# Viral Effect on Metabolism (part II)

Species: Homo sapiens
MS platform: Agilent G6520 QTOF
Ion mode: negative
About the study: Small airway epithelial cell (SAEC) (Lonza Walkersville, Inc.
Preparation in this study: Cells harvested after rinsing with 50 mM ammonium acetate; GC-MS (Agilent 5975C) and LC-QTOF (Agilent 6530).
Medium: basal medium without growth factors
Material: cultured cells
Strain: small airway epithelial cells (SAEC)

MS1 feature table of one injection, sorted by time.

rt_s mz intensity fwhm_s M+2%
1038 215.035 1.1e3 31 -
1039 186.996 1.5e3 28 -
1039 132.997 1.4e3 37 -
1039 235.180 1.2e3 44 -
1039 180.997 1.1e3 4 -
1040 303.082 2.2e3 8 -
1040 475.298 1.5e3 102 -
1040 474.283 1.0e3 18 -
1041 435.286 3.0e3 105 -
1042 253.070 1.1e3 14 -
1043 391.251 1.7e3 74 -
1045 490.298 1.0e3 11 -
1047 285.045 2.7e3 21 -
1047 276.222 1.4e3 27 -
1048 286.068 2.4e3 11 -
1048 489.276 1.9e3 40 -
1048 365.235 1.6e3 18 -
1048 237.091 1.3e3 30 -
1048 417.268 1.2e3 6 -
1048 325.016 1.1e3 24 -
1048 460.309 1.0e3 61 -
1049 326.060 2.1e3 10 -
1049 196.994 1.2e3 18 -
1049 262.063 1.1e3 7 -
1049 342.033 1.0e3 13 -
1050 514.296 1.2e3 33 -
1050 233.925 1.0e3 20 -
1052 134.971 1.1e3 51 -
1054 188.939 2.1e3 14 -
1054 487.280 1.5e3 74 -
1055 419.273 1.3e3 33 -
1055 565.321 1.2e3 43 -
1055 417.270 1.1e3 48 -
1056 271.019 1.3e3 11 -
1057 176.983 1.1e3 5 -
1057 292.891 1.0e3 48 -
1058 325.017 1.1e3 15 -
1059 624.407 1.3e3 20 -
1060 375.176 1.1e3 13 -
1062 414.253 1.1e3 10 -
1062 307.079 1.1e3 46 -
1063 186.992 1.4e3 14 -
1063 297.000 1.3e3 12 -
1063 423.278 1.3e3 32 -
1064 116.069 1.7e3 21 -
1064 583.345 1.3e3 110 -
1064 312.979 1.3e3 6 -
1065 301.013 2.3e3 8 -
1066 134.035 2.0e3 12 -
1066 196.036 2.0e3 11 -
1066 241.004 1.2e3 8 -
1066 417.095 1.2e3 11 -
1067 111.008 3.5e3 12 -
1067 179.029 1.7e3 12 -
1067 294.992 1.4e3 8 -
1067 199.046 1.2e3 12 -
1067 192.069 1.1e3 53 -
1067 431.113 1.1e3 11 -
1068 219.019 2.7e3 12 -
1068 248.029 1.7e3 8 -
1068 204.033 1.7e3 9 -
1068 432.266 1.4e3 63 -
1068 129.019 1.2e3 15 -
1068 152.044 1.1e3 8 -
1068 228.977 1.0e3 7 -
1069 234.993 1.9e3 12 -
1069 276.221 1.7e3 8 -
1069 444.069 1.1e3 12 -
1072 249.021 2.5e3 43 -
1073 620.017 1.8e3 10 -
1073 205.051 1.2e3 41 -
1073 237.091 1.2e3 89 -
1074 272.001 2.2e3 12 -
1074 780.025 1.6e3 20 -
1074 764.049 1.6e3 11 -
1075 624.401 1.1e3 8 -
1076 448.271 1.5e3 160 -
1076 273.009 1.0e3 23 -
1077 622.988 1.8e3 10 -
1077 176.980 1.3e3 66 -
1077 624.406 1.1e3 183 -
1078 638.963 2.9e3 10 -
1078 391.249 1.3e3 19 -
1078 300.002 1.2e3 13 -
1079 418.256 1.0e3 8 -
1080 275.105 1.2e3 45 -
1080 241.217 1.1e3 60 -
1082 583.340 1.2e3 36 -
1084 583.347 1.4e3 16 -
1084 132.998 1.3e3 27 -
1084 209.070 1.2e3 14 -
1085 206.966 1.6e3 10 -
1085 474.285 1.2e3 27 -
1086 487.280 1.5e3 32 -
1086 414.252 1.0e3 30 -
1088 184.986 3.2e3 13 -
1088 188.939 2.0e3 55 -
1089 129.019 3.2e3 10 -
1089 450.313 2.0e3 84 -
1089 365.231 1.6e3 60 -
